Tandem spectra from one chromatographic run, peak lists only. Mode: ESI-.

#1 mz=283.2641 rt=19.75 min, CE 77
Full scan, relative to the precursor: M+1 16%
70.7266;8|283.2642;100

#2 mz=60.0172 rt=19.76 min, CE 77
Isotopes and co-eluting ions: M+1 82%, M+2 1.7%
59.9853;1|60.0173;100

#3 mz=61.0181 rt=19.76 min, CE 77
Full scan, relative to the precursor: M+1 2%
60.9932;2|61.0181;100

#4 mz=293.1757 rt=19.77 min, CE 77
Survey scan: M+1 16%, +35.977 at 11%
71.0140;7|96.9603;6|192.1164;7|
220.1468;50|221.1547;100|236.1056;51

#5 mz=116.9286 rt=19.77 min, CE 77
41.0787;2|46.2800;2|78.3567;2|
99.9259;38|116.9286;100

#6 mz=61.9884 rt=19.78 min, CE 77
45.9935;7|61.9884;100

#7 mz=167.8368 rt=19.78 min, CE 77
43.4060;5|73.3073;7|76.7234;6|
132.8681;100|167.8370;19

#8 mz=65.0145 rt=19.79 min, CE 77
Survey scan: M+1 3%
64.0068;2|65.0146;100

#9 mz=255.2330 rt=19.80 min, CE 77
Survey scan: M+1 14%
82.9379;2|255.2330;100

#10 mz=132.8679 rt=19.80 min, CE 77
41.0147;7|65.0148;13|106.0407;6|
132.8680;100

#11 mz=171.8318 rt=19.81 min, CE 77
53.9199;13|130.0417;13|134.8657;65|
136.8632;100|171.8315;17

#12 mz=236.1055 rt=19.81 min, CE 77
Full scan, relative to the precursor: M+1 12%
53.2917;30|65.3056;36|95.4622;30|
177.0918;75|192.1164;63|236.1056;100

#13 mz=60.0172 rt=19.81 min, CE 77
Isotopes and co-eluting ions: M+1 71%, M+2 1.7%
59.9854;1|60.0173;100

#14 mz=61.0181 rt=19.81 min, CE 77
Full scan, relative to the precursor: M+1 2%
60.9932;1|61.0181;100

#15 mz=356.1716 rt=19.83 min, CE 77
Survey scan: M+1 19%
120.2266;89|124.3439;100|349.7238;92

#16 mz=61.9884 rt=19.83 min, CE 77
45.9935;7|61.9884;100

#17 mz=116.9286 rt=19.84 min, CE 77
90.0100;2|99.9258;30|116.9286;100

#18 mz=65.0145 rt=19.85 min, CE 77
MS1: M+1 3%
64.0068;3|65.0146;100

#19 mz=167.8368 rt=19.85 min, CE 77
103.0828;5|131.8979;5|132.8681;100|
167.8372;14

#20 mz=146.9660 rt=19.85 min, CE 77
40.9618;4|45.9936;6|61.9884;100|
70.9641;4

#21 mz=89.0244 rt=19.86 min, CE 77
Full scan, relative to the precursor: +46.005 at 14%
43.0190;30|54.3961;22|89.0248;100

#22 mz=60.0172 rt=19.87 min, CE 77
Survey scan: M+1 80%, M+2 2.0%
59.9855;1|60.0172;100

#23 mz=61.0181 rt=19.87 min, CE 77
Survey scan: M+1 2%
60.9931;2|61.0181;100

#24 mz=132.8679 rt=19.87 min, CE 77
43.8184;7|73.9861;5|91.7401;5|
100.4217;7|132.8681;100

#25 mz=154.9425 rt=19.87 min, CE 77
68.0953;100|115.9011;92

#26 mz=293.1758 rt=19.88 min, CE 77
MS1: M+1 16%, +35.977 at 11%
71.0139;9|192.1154;8|220.1468;50|
221.1546;100|236.1053;69|293.1783;6

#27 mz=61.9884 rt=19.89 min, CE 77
45.9935;6|61.9884;100

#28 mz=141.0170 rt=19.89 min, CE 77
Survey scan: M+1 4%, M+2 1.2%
59.0139;100

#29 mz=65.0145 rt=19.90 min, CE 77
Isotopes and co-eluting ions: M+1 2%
64.0067;3|65.0146;100

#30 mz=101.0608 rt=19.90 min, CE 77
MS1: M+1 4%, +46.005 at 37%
96.9663;4|101.0609;100

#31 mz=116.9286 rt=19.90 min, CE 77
54.3338;2|90.0096;4|99.5259;2|
99.9258;39|116.9286;100

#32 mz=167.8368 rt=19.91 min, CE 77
49.2575;4|51.9126;4|57.4401;5|
99.6983;5|109.3361;5|110.7240;5|
114.3855;5|132.8680;100|167.8376;8

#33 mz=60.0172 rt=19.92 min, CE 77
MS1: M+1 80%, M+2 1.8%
59.9855;1|60.0172;100

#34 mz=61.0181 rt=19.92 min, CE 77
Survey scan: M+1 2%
60.9893;1|60.9932;2|61.0181;100

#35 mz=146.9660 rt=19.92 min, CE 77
61.9884;100|96.8476;5|105.0462;4

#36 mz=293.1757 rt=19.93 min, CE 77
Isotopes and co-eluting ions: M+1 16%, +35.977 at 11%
71.0139;5|192.1155;8|220.1468;47|
221.1548;100|236.1055;73|293.1768;6

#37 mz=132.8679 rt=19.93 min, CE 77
41.0146;7|65.0147;18|92.0257;6|
106.0415;14|132.8681;100

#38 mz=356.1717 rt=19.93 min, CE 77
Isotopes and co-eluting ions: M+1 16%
63.3835;100|91.2332;98|95.4453;96

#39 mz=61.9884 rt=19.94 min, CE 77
45.9935;6|61.9884;100

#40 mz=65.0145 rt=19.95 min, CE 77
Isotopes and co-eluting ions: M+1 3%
64.0068;4|65.0146;100

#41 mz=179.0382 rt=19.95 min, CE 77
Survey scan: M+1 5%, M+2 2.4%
42.3472;100|81.1695;98

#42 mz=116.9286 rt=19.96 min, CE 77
90.0090;3|99.9259;45|107.4990;2|
116.9285;100

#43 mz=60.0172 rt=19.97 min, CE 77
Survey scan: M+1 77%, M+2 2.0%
59.9855;2|60.0172;100

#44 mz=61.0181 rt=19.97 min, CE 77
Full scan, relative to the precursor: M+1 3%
60.9932;2|61.0181;100

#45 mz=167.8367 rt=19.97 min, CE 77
84.0781;5|108.5754;5|132.8681;100|
167.8366;11

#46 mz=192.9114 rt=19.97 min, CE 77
68.9526;15|97.9317;21|174.9009;100|
192.9124;51

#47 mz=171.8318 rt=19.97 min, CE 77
41.0007;14|89.1261;14|134.8654;100|
136.8629;94|171.8333;27

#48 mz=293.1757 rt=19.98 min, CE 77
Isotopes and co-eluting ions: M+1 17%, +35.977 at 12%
71.0141;6|96.9603;5|192.1159;8|
220.1470;57|221.1547;100|236.1053;59|
274.8818;5

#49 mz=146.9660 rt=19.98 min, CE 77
44.9211;5|61.9884;100

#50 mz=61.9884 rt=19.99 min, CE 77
45.9935;7|61.9884;100

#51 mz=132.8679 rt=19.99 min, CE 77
65.0148;25|66.0772;5|92.0262;5|
106.0410;9|115.0051;6|132.8681;100

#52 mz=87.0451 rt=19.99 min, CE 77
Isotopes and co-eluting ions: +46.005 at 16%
40.5990;27|41.1694;22|49.6360;20|
50.6878;21|87.0454;100

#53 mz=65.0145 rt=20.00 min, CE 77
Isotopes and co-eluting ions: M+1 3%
64.0067;5|65.0146;100

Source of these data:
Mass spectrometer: Thermo Orbitrap Exploris 240
Sample: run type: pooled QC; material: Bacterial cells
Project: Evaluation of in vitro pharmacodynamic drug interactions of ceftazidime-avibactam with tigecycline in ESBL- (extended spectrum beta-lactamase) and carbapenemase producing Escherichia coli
